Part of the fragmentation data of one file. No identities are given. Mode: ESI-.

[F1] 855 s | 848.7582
m/z 96.969 | 486; 176.936 | 260; 194.946 | 465; 420.827 | 404; 456.846 | 999; 548.056 | 266; 592.653 | 280; 639.158 | 296

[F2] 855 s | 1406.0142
m/z 152.996 | 421; 255.233 | 999; 281.249 | 190; 283.265 | 334; 391.225 | 99; 518.969 | 98; 673.486 | 152; 675.494 | 127; 986.221 | 96; 1059.042 | 102; 1060.767 | 84; 1406.021 | 717

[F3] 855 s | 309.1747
m/z 50.012 | 26; 70.909 | 24; 78.927 | 25; 96.960 | 127; 309.175 | 999

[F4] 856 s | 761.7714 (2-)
m/z 116.203 | 128; 132.849 | 167; 176.936 | 699; 178.736 | 154; 184.736 | 154; 194.947 | 999; 332.391 | 138; 433.285 | 145; 555.356 | 147; 587.029 | 135; 704.706 | 224; 740.731 | 333; 838.706 | 601; 1476.337 | 181

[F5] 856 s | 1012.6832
m/z 73.080 | 572; 87.930 | 664; 103.036 | 630; 176.158 | 644; 218.093 | 724; 281.179 | 648; 306.929 | 644; 584.752 | 968; 620.773 | 909; 666.891 | 999

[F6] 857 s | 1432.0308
m/z 152.996 | 611; 227.963 | 42; 255.234 | 626; 281.248 | 781; 283.264 | 675; 384.075 | 39; 391.225 | 207; 409.231 | 44; 417.243 | 142; 419.255 | 206; 435.251 | 40; 437.267 | 46; 449.342 | 41; 673.483 | 293; 701.517 | 268; 818.771 | 45; 1432.028 | 999

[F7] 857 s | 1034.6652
m/z 91.881 | 696; 405.742 | 789; 411.455 | 759; 668.687 | 999

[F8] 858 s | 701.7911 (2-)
m/z 96.741 | 87; 96.970 | 680; 114.196 | 87; 176.937 | 704; 194.085 | 84; 194.947 | 999; 216.929 | 168; 222.637 | 95; 315.054 | 111; 350.636 | 111; 558.199 | 97; 584.753 | 194; 602.758 | 353; 620.770 | 187; 712.243 | 95; 718.749 | 655; 816.725 | 174; 902.553 | 119

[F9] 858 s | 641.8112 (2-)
m/z 96.969 | 675; 128.156 | 65; 172.651 | 90; 176.936 | 417; 194.947 | 999; 216.928 | 139; 544.754 | 289; 562.765 | 158; 580.776 | 176; 598.787 | 447; 696.767 | 402; 892.291 | 80; 955.719 | 92

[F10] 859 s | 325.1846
m/z 183.012 | 26; 248.077 | 6; 325.184 | 999

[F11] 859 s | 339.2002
m/z 78.959 | 30; 96.970 | 28; 98.997 | 19; 137.824 | 20; 200.922 | 43; 247.182 | 20; 302.869 | 23; 339.200 | 999

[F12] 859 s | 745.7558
m/z 78.959 | 139; 96.970 | 999; 116.902 | 114; 176.937 | 170; 198.918 | 278; 216.927 | 236; 219.754 | 125; 255.102 | 140; 297.134 | 148; 343.408 | 140; 362.717 | 146; 547.631 | 150; 740.819 | 151

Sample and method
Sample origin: Homo sapiens
MS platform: Thermo Q Exactive Orbitrap
Study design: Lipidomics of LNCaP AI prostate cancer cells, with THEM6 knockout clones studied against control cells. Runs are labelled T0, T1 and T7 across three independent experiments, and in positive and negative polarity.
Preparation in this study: Single-phase butanol-methanol (1:1) extraction from cell plates with Splash Lipidomix internal standard; CSH C18 reversed-phase UPLC, Q Exactive Orbitrap, positive and negative ESI.
Sample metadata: strain: LNCaP AI; method: negative polarity, reversed-phase C18; material: LNCaP AI cells; extract: butanol-methanol (1:1)
Data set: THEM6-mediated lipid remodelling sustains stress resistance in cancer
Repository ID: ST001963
